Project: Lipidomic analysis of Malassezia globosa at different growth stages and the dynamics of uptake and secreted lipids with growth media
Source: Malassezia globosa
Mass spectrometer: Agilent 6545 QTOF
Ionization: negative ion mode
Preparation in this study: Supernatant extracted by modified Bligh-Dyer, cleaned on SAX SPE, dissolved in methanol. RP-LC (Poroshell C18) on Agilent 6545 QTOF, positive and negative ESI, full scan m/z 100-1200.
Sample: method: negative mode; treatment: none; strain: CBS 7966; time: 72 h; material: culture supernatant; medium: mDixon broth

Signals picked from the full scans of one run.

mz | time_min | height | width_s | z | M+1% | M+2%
168.836 | 0.62 | 2.5e3 | 2 | - | - | -
146.966 | 0.65 | 3.6e3 | 2 | - | - | -
129.976 | 0.66 | 5.2e3 | 6 | - | - | -
1309.725 | 0.67 | 6.1e3 | 3 | 1 | 73 | 35
1045.567 | 0.67 | 4.3e3 | 4 | 1 | 47 | 19
1397.777 | 0.67 | 4.3e3 | 3 | 1 | 71 | 31
1441.803 | 0.67 | 3.1e3 | 4 | - | - | -
955.972 | 0.67 | 2.3e3 | 6 | 1 | 30 | 41
1177.645 | 0.68 | 7.8e3 | 3 | 1 | 53 | 25
1133.618 | 0.68 | 7.3e3 | 3 | 1 | 50 | 22
1353.750 | 0.68 | 5.4e3 | 3 | 1 | 71 | 36
1001.541 | 0.68 | 2.7e3 | 4 | 1 | 60 | 29
1221.672 | 0.69 | 7.3e3 | 3 | 1 | 57 | 34
1265.698 | 0.69 | 7.1e3 | 3 | 1 | 59 | 29
1089.592 | 0.69 | 6.0e3 | 3 | 1 | 56 | 19
694.897 | 0.69 | 2.7e3 | 3 | 1 | 54 | 41
648.946 | 0.69 | 2.3e3 | 3 | 1 | 59 | 43
112.986 | 0.69 | 1.5e4 | 6 | 1 | 4 | -
634.929 | 0.69 | 2.6e3 | 4 | 1 | 40 | 31
719.372 | 0.69 | 2.5e3 | 3 | 1 | 46 | -
1442.807 | 0.69 | 2.4e3 | 3 | 1 | 48 | -
288.988 | 0.70 | 2.6e3 | 2 | - | - | -
215.005 | 0.72 | 2.4e3 | 4 | - | - | -
146.966 | 0.73 | 6.1e3 | 3 | - | - | -
223.798 | 0.77 | 2.7e3 | 7 | - | - | -
165.056 | 0.78 | 4.1e3 | 8 | 1 | 11 | -
288.987 | 0.78 | 3.7e3 | 5 | - | - | -
462.287 | 0.78 | 3.3e4 | 3 | 1 | 30 | -
229.021 | 0.78 | 5.8e3 | 5 | - | - | -
1089.591 | 0.78 | 2.5e3 | 5 | - | - | -
1221.671 | 0.79 | 3.0e3 | 5 | - | - | -
1265.698 | 0.79 | 2.7e3 | 5 | 1 | 83 | 37
1309.723 | 0.79 | 2.5e3 | 5 | 1 | 75 | -
131.072 | 0.79 | 2.4e3 | 4 | - | - | -
1177.645 | 0.80 | 3.0e3 | 4 | 1 | 54 | -
287.045 | 0.80 | 2.5e3 | 4 | - | - | -
1133.618 | 0.80 | 2.4e3 | 4 | - | - | -
187.098 | 0.80 | 4.9e3 | 4 | 1 | 18 | -
196.994 | 0.80 | 3.0e3 | 4 | - | - | -
442.261 | 0.81 | 2.9e3 | 4 | - | - | -
248.972 | 0.82 | 3.5e3 | 17 | - | - | -
559.020 | 0.82 | 2.7e3 | 3 | 1 | 40 | 83
374.997 | 0.83 | 1.5e4 | 3 | 1 | 25 | 55
434.999 | 0.83 | 1.3e4 | 3 | - | - | -
132.868 | 0.83 | 1.3e4 | 11 | - | - | -
436.996 | 0.83 | 8.7e3 | 3 | 1 | 20 | 21
492.298 | 0.83 | 7.5e3 | 3 | 1 | 23 | 10
435.017 | 0.83 | 3.5e3 | 4 | - | - | -
360.976 | 0.83 | 2.3e3 | 4 | - | - | -
325.000 | 0.83 | 1.6e4 | 3 | 1 | 15 | -
653.002 | 0.83 | 1.3e4 | 3 | 1 | 39 | 51
134.865 | 0.83 | 1.3e4 | 15 | - | - | -
651.005 | 0.83 | 1.0e4 | 2 | 1 | 50 | -
303.004 | 0.83 | 9.9e3 | 3 | 1 | 21 | 16
356.982 | 0.83 | 6.8e3 | 4 | 1 | 14 | 108
347.002 | 0.83 | 4.9e3 | 4 | - | - | -
374.000 | 0.83 | 3.9e3 | 3 | - | - | -
436.013 | 0.83 | 2.7e3 | 4 | - | - | -
348.003 | 0.83 | 2.7e3 | 4 | - | - | -
650.008 | 0.83 | 2.7e3 | 2 | - | - | -
321.006 | 0.84 | 1.4e5 | 3 | 1 | 13 | 69
152.035 | 0.84 | 2.4e4 | 3 | 1 | 10 | -
384.001 | 0.84 | 8.6e3 | 4 | 1 | 12 | 66
257.034 | 0.84 | 8.4e3 | 3 | 1 | 12 | 36
348.999 | 0.84 | 8.0e3 | 5 | 1 | 34 | 59
151.028 | 0.84 | 7.6e3 | 3 | - | - | -
437.013 | 0.84 | 4.4e3 | 4 | 1 | 44 | 42
201.113 | 0.84 | 4.1e3 | 3 | 1 | 19 | -
249.052 | 0.84 | 2.4e3 | 2 | - | - | -
489.102 | 0.85 | 6.5e3 | 2 | 1 | 32 | 53
786.315 | 0.85 | 4.7e3 | 2 | 1 | 47 | 86
194.046 | 0.85 | 4.1e3 | 2 | 1 | 20 | -
121.029 | 0.85 | 4.0e3 | 3 | - | - | -
176.035 | 0.85 | 2.9e3 | 3 | - | - | -
481.117 | 0.85 | 2.6e3 | 2 | - | - | -
464.304 | 0.85 | 4.0e5 | 3 | 1 | 34 | 5
929.613 | 0.85 | 7.9e4 | 2 | 1 | 57 | 19
159.103 | 0.85 | 1.7e4 | 3 | 1 | 9 | -
951.594 | 0.85 | 5.8e3 | 3 | 1 | 57 | 26
136.862 | 0.85 | 5.0e3 | 10 | - | - | -
113.097 | 0.85 | 4.7e3 | 2 | - | - | -
213.113 | 0.85 | 3.2e3 | 2 | - | - | -
937.599 | 0.85 | 2.7e3 | 2 | 1 | 46 | 27
527.298 | 0.85 | 2.4e3 | 3 | - | - | -
508.310 | 0.86 | 4.1e3 | 3 | 1 | 40 | 16
451.271 | 0.86 | 8.3e3 | 2 | 1 | 23 | -
913.617 | 0.86 | 8.0e3 | 2 | 1 | 44 | 21
362.971 | 0.86 | 7.8e3 | 3 | 1 | 32 | 24
405.266 | 0.86 | 5.7e3 | 5 | 1 | 26 | -
394.997 | 0.86 | 3.9e3 | 3 | 1 | 27 | 19
448.308 | 0.87 | 4.0e4 | 3 | 1 | 31 | 7
911.601 | 0.88 | 3.2e3 | 5 | - | - | -
446.293 | 0.89 | 9.5e4 | 3 | 1 | 28 | -
215.130 | 0.89 | 3.6e3 | 2 | - | - | -
893.591 | 0.90 | 5.9e3 | 2 | 1 | 73 | -
478.319 | 0.90 | 1.4e4 | 4 | - | - | -
312.182 | 0.90 | 7.3e3 | 2 | 1 | 20 | -
421.261 | 0.90 | 5.2e3 | 2 | 1 | 26 | -
509.288 | 0.90 | 3.8e3 | 2 | 1 | 33 | -
854.581 | 0.91 | 2.1e4 | 2 | 1 | 52 | 25
339.201 | 0.91 | 4.4e3 | 2 | 1 | 28 | -
227.129 | 0.91 | 3.9e3 | 2 | - | - | -
265.149 | 0.91 | 2.9e3 | 3 | - | - | -
300.183 | 0.91 | 2.6e3 | 2 | - | - | -
407.283 | 0.91 | 4.3e5 | 3 | 1 | 34 | 6
453.287 | 0.91 | 1.2e5 | 2 | 1 | 27 | 5
815.570 | 0.91 | 1.0e5 | 2 | 1 | 48 | 15
443.258 | 0.91 | 1.2e4 | 2 | - | - | -
451.289 | 0.91 | 7.9e3 | 2 | 1 | 33 | -
311.170 | 0.91 | 5.3e3 | 3 | - | - | -
445.256 | 0.91 | 5.0e3 | 2 | 1 | 24 | 12
841.567 | 0.91 | 5.0e3 | 2 | 1 | 61 | 29
837.551 | 0.91 | 4.0e3 | 2 | 1 | 66 | 22
444.267 | 0.91 | 3.4e3 | 2 | - | - | -
733.475 | 0.91 | 3.2e3 | 2 | 1 | 48 | -
293.180 | 0.91 | 3.2e3 | 3 | - | - | -
859.577 | 0.91 | 2.9e3 | 2 | 1 | 55 | 17
521.275 | 0.91 | 2.8e3 | 2 | 1 | 33 | -
470.277 | 0.92 | 7.4e3 | 2 | 1 | 26 | -
325.185 | 0.92 | 6.2e3 | 3 | 1 | 19 | -
468.979 | 0.92 | 2.4e3 | 4 | - | - | -
185.119 | 0.92 | 7.5e3 | 2 | 1 | 12 | -
173.119 | 0.92 | 6.5e3 | 2 | - | - | -
492.298 | 0.93 | 3.7e4 | 2 | 1 | 33 | 6
479.322 | 0.93 | 3.9e3 | 4 | 1 | 38 | -
329.235 | 0.93 | 3.5e4 | 3 | 1 | 20 | 3
430.298 | 0.95 | 6.7e3 | 2 | 1 | 38 | -
423.276 | 0.95 | 2.8e3 | 3 | 1 | 24 | -
506.314 | 0.95 | 1.1e4 | 2 | 1 | 38 | -
955.629 | 0.97 | 3.4e3 | 2 | 1 | 40 | -
562.304 | 0.97 | 8.7e3 | 9 | - | - | -
491.316 | 0.97 | 3.4e3 | 4 | - | - | -
448.311 | 0.98 | 4.9e5 | 4 | - | - | -
449.312 | 0.98 | 2.6e5 | 3 | 1 | 17 | -
492.315 | 0.98 | 1.1e4 | 2 | - | - | -
536.322 | 0.98 | 3.8e3 | 3 | 1 | 37 | 24
484.285 | 0.98 | 2.3e3 | 4 | 1 | 45 | 45
897.624 | 0.98 | 2.4e5 | 2 | 1 | 60 | 17
895.607 | 0.98 | 6.1e3 | 3 | 1 | 55 | -
905.609 | 0.98 | 5.9e3 | 2 | 1 | 61 | -
257.176 | 0.98 | 3.6e3 | 3 | 1 | 18 | -
494.312 | 0.98 | 3.3e3 | 3 | - | - | -
919.604 | 0.99 | 8.2e3 | 9 | 1 | 54 | 25
476.303 | 1.01 | 2.6e4 | 2 | 1 | 34 | 7
925.618 | 1.01 | 1.9e4 | 2 | 1 | 62 | 19
508.329 | 1.01 | 8.6e3 | 2 | 1 | 43 | -
441.243 | 1.01 | 3.0e3 | 2 | - | - | -
882.574 | 1.01 | 2.8e3 | 2 | 1 | 48 | -
405.267 | 1.01 | 3.3e5 | 2 | 1 | 28 | -
811.538 | 1.01 | 2.0e4 | 2 | 1 | 53 | 23
854.580 | 1.01 | 1.3e4 | 2 | 1 | 52 | 22
957.644 | 1.01 | 5.3e3 | 3 | 1 | 64 | 18
449.275 | 1.01 | 3.5e3 | 2 | 1 | 36 | -
326.199 | 1.01 | 2.8e3 | 3 | - | - | -
451.272 | 1.02 | 4.5e4 | 2 | 1 | 25 | -
187.134 | 1.02 | 3.1e4 | 3 | 1 | 11 | -
452.303 | 1.02 | 6.3e3 | 2 | 1 | 34 | -
158.012 | 1.02 | 3.2e3 | 12 | - | - | -
141.129 | 1.03 | 4.7e3 | 2 | 1 | 15 | -
435.276 | 1.03 | 1.2e4 | 3 | 1 | 26 | 6
788.517 | 1.03 | 6.3e3 | 4 | 1 | 44 | -
474.304 | 1.03 | 3.5e3 | 5 | - | - | -
644.437 | 1.04 | 6.1e3 | 3 | 1 | 45 | 10
588.323 | 1.04 | 4.5e3 | 5 | - | - | -
548.233 | 1.04 | 2.8e3 | 5 | 1 | 43 | -
897.628 | 1.05 | 5.0e5 | 4 | - | - | -
898.629 | 1.05 | 4.8e5 | 3 | 1 | 47 | 10
449.313 | 1.05 | 4.7e5 | 4 | 1 | 27 | 3
448.422 | 1.05 | 7.9e4 | 3 | - | - | -
448.446 | 1.05 | 3.8e4 | 2 | - | - | -
511.304 | 1.05 | 3.4e4 | 3 | 1 | 30 | 8
546.275 | 1.05 | 1.3e4 | 2 | 1 | 31 | 9
546.207 | 1.05 | 5.0e3 | 3 | 1 | 38 | 93
904.612 | 1.05 | 4.7e3 | 3 | - | - | -
448.395 | 1.05 | 9.4e4 | 2 | - | - | -
905.609 | 1.05 | 1.9e4 | 3 | 1 | 55 | 19
448.282 | 1.05 | 1.3e4 | 4 | - | - | -
774.500 | 1.05 | 9.1e3 | 4 | 1 | 52 | 18
760.485 | 1.05 | 7.9e3 | 4 | 1 | 49 | 18
923.620 | 1.05 | 4.1e3 | 4 | 1 | 75 | -
714.463 | 1.06 | 2.9e3 | 4 | - | - | -
491.318 | 1.06 | 3.6e3 | 5 | - | - | -
561.322 | 1.06 | 3.0e3 | 4 | - | - | -
742.495 | 1.06 | 2.4e3 | 4 | - | - | -
1384.887 | 1.06 | 2.3e3 | 5 | - | - | -
492.316 | 1.07 | 1.2e4 | 5 | 1 | 35 | -
564.315 | 1.07 | 6.3e3 | 5 | 1 | 47 | 29
1368.917 | 1.07 | 2.5e3 | 4 | 1 | 82 | 56
563.316 | 1.07 | 5.0e3 | 5 | - | - | -
534.308 | 1.07 | 3.4e3 | 4 | - | - | -
432.313 | 1.07 | 2.4e3 | 3 | 1 | 40 | -
231.161 | 1.08 | 2.6e3 | 4 | - | - | -
329.234 | 1.10 | 4.4e3 | 3 | 1 | 18 | -
253.145 | 1.10 | 3.8e3 | 3 | - | - | -
209.155 | 1.11 | 2.8e3 | 3 | - | - | -
119.036 | 1.12 | 4.9e3 | 9 | - | - | -
123.902 | 1.12 | 3.1e3 | 9 | - | - | -
446.292 | 1.14 | 2.9e3 | 6 | 1 | 34 | -
451.307 | 1.15 | 2.3e3 | 2 | 1 | 26 | -
462.324 | 1.16 | 2.2e4 | 3 | 1 | 29 | 6
433.261 | 1.16 | 1.3e4 | 3 | 1 | 31 | -
125.900 | 1.17 | 2.5e3 | 9 | - | - | -
435.277 | 1.18 | 4.5e4 | 3 | 1 | 29 | -
465.324 | 1.18 | 9.4e3 | 5 | 1 | 35 | 7
481.282 | 1.18 | 2.1e4 | 3 | 1 | 33 | 9
437.292 | 1.22 | 6.3e3 | 2 | 1 | 43 | -
391.287 | 1.22 | 4.8e3 | 2 | 1 | 28 | -
953.612 | 1.22 | 3.7e3 | 1 | - | - | -
159.008 | 1.23 | 6.0e3 | 2 | - | - | -
265.149 | 1.23 | 2.8e3 | 5 | - | - | -
873.611 | 1.23 | 7.3e3 | 3 | 1 | 52 | 21
733.474 | 1.23 | 5.4e3 | 4 | 1 | 44 | -
799.574 | 1.23 | 2.4e3 | 2 | 1 | 52 | -
450.292 | 1.23 | 2.4e3 | 5 | - | - | -
837.551 | 1.24 | 1.1e4 | 4 | 1 | 57 | 19
325.185 | 1.24 | 8.1e3 | 5 | 1 | 24 | -
521.275 | 1.24 | 5.2e3 | 4 | - | - | -
747.490 | 1.24 | 3.2e3 | 4 | 1 | 57 | -
290.140 | 1.24 | 3.0e3 | 3 | 1 | 29 | -
853.525 | 1.24 | 2.8e3 | 4 | - | - | -
479.283 | 1.24 | 2.7e3 | 5 | 1 | 50 | -
840.569 | 1.24 | 4.2e3 | 4 | - | - | -
719.459 | 1.24 | 3.9e3 | 4 | 1 | 51 | 26
505.252 | 1.24 | 2.7e3 | 3 | 1 | 22 | -
815.576 | 1.25 | 5.0e5 | 4 | - | - | -
816.576 | 1.25 | 4.9e5 | 3 | 1 | 48 | 9
453.288 | 1.25 | 4.3e5 | 4 | 1 | 35 | 6
408.286 | 1.25 | 4.1e5 | 4 | 1 | 19 | 2
443.258 | 1.25 | 8.3e4 | 3 | 1 | 28 | 33
470.277 | 1.25 | 4.6e4 | 3 | 1 | 29 | 7
841.567 | 1.25 | 1.7e4 | 3 | 1 | 52 | 58
859.577 | 1.25 | 8.2e3 | 3 | 1 | 55 | 19
311.170 | 1.25 | 7.1e3 | 5 | 1 | 20 | -
1231.843 | 1.25 | 6.3e3 | 3 | 1 | 57 | 30
701.466 | 1.25 | 5.8e3 | 2 | 1 | 42 | 14
339.201 | 1.25 | 5.1e3 | 5 | 1 | 27 | -
497.294 | 1.25 | 3.1e3 | 4 | 1 | 36 | 22
505.179 | 1.25 | 3.0e3 | 3 | 1 | 35 | 81
407.287 | 1.26 | 5.0e5 | 5 | - | - | -
293.177 | 1.26 | 8.3e3 | 4 | 1 | 21 | -
462.324 | 1.26 | 7.9e3 | 3 | 1 | 40 | 8
492.297 | 1.26 | 3.0e3 | 3 | 1 | 38 | 44
567.283 | 1.26 | 3.0e3 | 4 | - | - | -
139.007 | 1.26 | 2.6e3 | 5 | - | - | -
451.289 | 1.27 | 8.0e3 | 5 | 1 | 41 | -
158.012 | 1.27 | 4.4e3 | 5 | - | - | -
132.013 | 1.27 | 2.5e3 | 3 | - | - | -
884.591 | 1.28 | 1.1e5 | 2 | 1 | 56 | 17
512.280 | 1.28 | 7.6e3 | 3 | 1 | 32 | 42
906.572 | 1.28 | 3.8e3 | 3 | 1 | 58 | -
133.009 | 1.28 | 2.7e3 | 6 | - | - | -
537.291 | 1.28 | 2.5e3 | 3 | 1 | 42 | -
476.304 | 1.28 | 2.5e5 | 3 | 1 | 29 | 6
539.299 | 1.28 | 2.1e4 | 3 | 1 | 30 | 8
1318.875 | 1.28 | 2.7e3 | 2 | 1 | 65 | 32
925.618 | 1.28 | 2.3e3 | 3 | 1 | 67 | 35
910.587 | 1.28 | 2.3e3 | 3 | 1 | 74 | -
953.613 | 1.29 | 7.0e4 | 2 | 1 | 60 | 19
590.299 | 1.29 | 6.9e3 | 3 | 1 | 43 | -
788.480 | 1.29 | 3.7e3 | 2 | 1 | 54 | 19
502.300 | 1.29 | 2.9e3 | 2 | 1 | 37 | -
592.310 | 1.29 | 2.7e3 | 2 | 1 | 36 | -
430.298 | 1.29 | 2.4e3 | 3 | - | - | -
802.495 | 1.29 | 4.2e3 | 2 | 1 | 64 | 26
975.593 | 1.29 | 2.8e3 | 2 | 1 | 70 | -
520.311 | 1.29 | 2.6e3 | 3 | - | - | -
130.017 | 1.29 | 2.4e3 | 3 | - | - | -
490.319 | 1.36 | 6.5e3 | 3 | 1 | 35 | -
432.314 | 1.37 | 1.6e5 | 3 | 1 | 28 | 5
865.634 | 1.37 | 8.8e3 | 2 | 1 | 64 | 20
546.307 | 1.37 | 4.9e3 | 3 | 1 | 43 | 27
520.328 | 1.37 | 3.6e3 | 3 | 1 | 41 | 16
476.319 | 1.38 | 5.2e3 | 3 | 1 | 35 | 23
495.309 | 1.38 | 7.6e3 | 3 | 1 | 28 | 8
435.277 | 1.38 | 5.9e3 | 4 | 1 | 37 | -
437.292 | 1.39 | 3.4e3 | 4 | 1 | 31 | -
391.287 | 1.41 | 1.8e4 | 4 | 1 | 35 | 6
492.334 | 1.41 | 4.4e3 | 3 | 1 | 28 | -
123.902 | 1.42 | 3.9e3 | 43 | - | - | -
215.166 | 1.43 | 3.2e3 | 4 | 1 | 11 | -
311.170 | 1.54 | 2.6e3 | 4 | 1 | 24 | -
265.149 | 1.54 | 1.3e5 | 2 | 1 | 15 | 4
492.334 | 1.54 | 2.6e4 | 3 | 1 | 33 | 7
701.432 | 1.54 | 2.1e4 | 2 | 1 | 41 | 13
758.490 | 1.54 | 7.5e3 | 2 | 1 | 48 | 15
549.271 | 1.54 | 4.4e3 | 3 | 1 | 41 | 23
325.185 | 1.54 | 3.5e3 | 4 | 1 | 25 | -
928.618 | 1.54 | 2.5e3 | 2 | 1 | 62 | 28
435.277 | 1.55 | 2.5e5 | 3 | 1 | 27 | 4
871.559 | 1.55 | 4.2e4 | 2 | 1 | 49 | 16
481.282 | 1.55 | 3.3e4 | 3 | 1 | 30 | 9
277.145 | 1.55 | 2.6e4 | 3 | 1 | 18 | -
471.253 | 1.55 | 9.2e3 | 3 | 1 | 32 | 35
713.429 | 1.55 | 6.8e3 | 2 | 1 | 42 | 11
479.284 | 1.55 | 3.9e3 | 3 | 1 | 35 | -
893.541 | 1.55 | 3.4e3 | 3 | 1 | 58 | 23
333.208 | 1.55 | 2.3e3 | 3 | - | - | -
498.272 | 1.56 | 6.6e3 | 3 | 1 | 31 | 8
339.201 | 1.56 | 2.5e3 | 3 | 1 | 31 | -
112.986 | 1.56 | 1.1e4 | 6 | - | - | -
1033.988 | 1.64 | 8.1e4 | 77 | - | - | -
132.868 | 1.64 | 1.1e4 | 226 | - | - | -
136.863 | 1.65 | 4.8e3 | 149 | - | - | -
982.990 | 1.71 | 3.1e3 | 16 | - | - | -
508.330 | 1.73 | 2.5e3 | 3 | 1 | 29 | -
389.271 | 1.75 | 8.7e3 | 4 | 1 | 33 | 7
451.308 | 1.78 | 5.8e3 | 3 | 1 | 32 | 10
133.009 | 1.82 | 2.9e3 | 3 | - | - | -
437.292 | 1.87 | 7.9e4 | 3 | 1 | 27 | 5
391.287 | 1.87 | 4.0e4 | 3 | 1 | 28 | 4
435.294 | 1.87 | 2.6e3 | 3 | 1 | 30 | -
783.579 | 1.87 | 5.6e3 | 2 | 1 | 48 | 15
465.288 | 1.91 | 2.4e3 | 4 | 1 | 45 | -
248.972 | 1.92 | 3.4e3 | 114 | - | - | -
982.990 | 1.93 | 2.5e3 | 6 | 1 | 27 | -
313.239 | 2.00 | 2.3e3 | 4 | 1 | 35 | -
275.169 | 2.02 | 2.5e3 | 4 | - | - | -
498.290 | 2.02 | 2.5e3 | 4 | 1 | 40 | -
480.302 | 2.02 | 2.4e3 | 5 | - | - | -
551.288 | 2.02 | 4.4e3 | 4 | 1 | 29 | -
463.289 | 2.02 | 4.3e3 | 4 | 1 | 28 | 11
421.228 | 2.02 | 4.2e3 | 5 | - | - | -
434.297 | 2.02 | 4.1e3 | 5 | - | - | -
337.207 | 2.02 | 3.4e3 | 4 | - | - | -
471.271 | 2.02 | 2.8e3 | 5 | 1 | 41 | 37
139.007 | 2.02 | 2.6e3 | 5 | - | - | -
505.297 | 2.02 | 2.6e3 | 5 | - | - | -
506.298 | 2.02 | 2.5e3 | 5 | - | - | -
437.293 | 2.03 | 1.8e5 | 3 | 1 | 27 | 4
805.561 | 2.03 | 8.9e3 | 4 | 1 | 62 | 18
293.180 | 2.03 | 6.5e3 | 4 | 1 | 19 | -
297.154 | 2.03 | 5.6e3 | 3 | - | - | -
309.175 | 2.03 | 4.5e3 | 4 | 1 | 17 | -
436.297 | 2.03 | 4.3e3 | 4 | - | - | -
550.291 | 2.03 | 2.8e3 | 3 | - | - | -
505.282 | 2.03 | 2.7e3 | 3 | - | - | -
391.290 | 2.03 | 5.0e5 | 5 | - | - | -
783.582 | 2.03 | 4.1e5 | 3 | 1 | 62 | 17
392.291 | 2.03 | 2.9e5 | 3 | 1 | 16 | 2
427.264 | 2.03 | 4.6e4 | 4 | 1 | 25 | 31
325.186 | 2.03 | 3.4e4 | 3 | 1 | 20 | 5
311.170 | 2.03 | 2.8e4 | 4 | - | - | -
809.577 | 2.03 | 2.8e4 | 3 | 1 | 53 | 20
339.201 | 2.03 | 2.1e4 | 3 | 1 | 26 | 5
454.282 | 2.03 | 1.0e4 | 3 | 1 | 30 | 7
808.579 | 2.03 | 7.1e3 | 3 | - | - | -
703.463 | 2.03 | 6.5e3 | 4 | 1 | 42 | 16
1183.859 | 2.03 | 6.4e3 | 2 | 1 | 78 | 37
827.587 | 2.03 | 6.0e3 | 3 | 1 | 53 | 18
481.299 | 2.03 | 5.0e3 | 4 | - | - | -
507.294 | 2.03 | 3.3e3 | 4 | - | - | -
505.279 | 2.03 | 3.0e3 | 5 | - | - | -
578.301 | 2.03 | 2.7e3 | 3 | - | - | -
821.535 | 2.03 | 2.6e3 | 3 | 1 | 46 | 27
265.149 | 2.04 | 8.5e3 | 4 | - | - | -
717.479 | 2.04 | 7.0e3 | 3 | 1 | 46 | 16
731.495 | 2.04 | 4.2e3 | 4 | 1 | 52 | 28
435.294 | 2.04 | 1.6e4 | 4 | - | - | -
813.590 | 2.04 | 3.8e3 | 3 | 1 | 47 | 17
579.298 | 2.04 | 3.6e3 | 3 | 1 | 38 | -
476.302 | 2.04 | 2.3e3 | 3 | - | - | -
467.303 | 2.05 | 6.1e3 | 3 | 1 | 37 | -
312.173 | 2.05 | 5.6e3 | 4 | - | - | -
479.301 | 2.05 | 3.6e3 | 6 | - | - | -
460.308 | 2.10 | 4.4e3 | 3 | 1 | 26 | -
315.255 | 2.13 | 2.9e3 | 3 | 1 | 27 | -
430.298 | 2.17 | 5.1e3 | 7 | - | - | -
119.036 | 2.21 | 4.3e3 | 42 | - | - | -
334.240 | 2.23 | 5.6e3 | 3 | 1 | 23 | -
358.240 | 2.26 | 2.4e3 | 3 | - | - | -
169.834 | 2.38 | 2.4e3 | 24 | - | - | -
133.009 | 2.38 | 2.4e3 | 2 | - | - | -
134.865 | 2.42 | 1.2e4 | 209 | - | - | -
310.240 | 2.54 | 3.1e3 | 4 | 1 | 34 | -
591.356 | 2.56 | 1.5e4 | 4 | 1 | 41 | 12
251.202 | 2.72 | 3.0e3 | 4 | 1 | 24 | -
465.287 | 2.79 | 3.3e3 | 4 | 1 | 29 | -
419.282 | 2.87 | 4.3e4 | 4 | 1 | 32 | 5
172.830 | 3.01 | 2.5e3 | 11 | - | - | -
336.256 | 3.03 | 1.8e4 | 4 | 1 | 26 | 4
360.256 | 3.03 | 2.8e3 | 4 | - | - | -
386.271 | 3.31 | 2.5e3 | 3 | - | - | -
291.198 | 3.34 | 2.5e3 | 4 | 1 | 27 | -
125.900 | 3.54 | 2.6e3 | 43 | - | - | -
312.256 | 3.75 | 7.1e4 | 4 | 1 | 20 | 3
1033.988 | 4.09 | 8.9e4 | 104 | - | - | -
271.229 | 4.11 | 1.5e4 | 4 | 1 | 16 | -
338.271 | 4.24 | 4.9e4 | 4 | 1 | 21 | 3
326.271 | 4.44 | 2.7e3 | 4 | 1 | 31 | -
338.271 | 4.47 | 3.5e3 | 4 | - | - | -
271.228 | 4.47 | 3.1e3 | 4 | - | - | -
838.585 | 4.59 | 2.3e3 | 4 | 1 | 78 | -
297.245 | 4.68 | 3.1e3 | 4 | - | - | -
326.272 | 4.78 | 2.5e3 | 4 | 1 | 29 | -
838.585 | 4.78 | 3.5e3 | 3 | - | - | -
168.836 | 5.05 | 2.8e3 | 12 | - | - | -
968.005 | 5.05 | 4.4e3 | 76 | - | - | -
297.245 | 5.07 | 2.8e3 | 6 | - | - | -
285.244 | 5.18 | 2.5e3 | 5 | - | - | -
170.833 | 5.29 | 4.0e3 | 200 | - | - | -
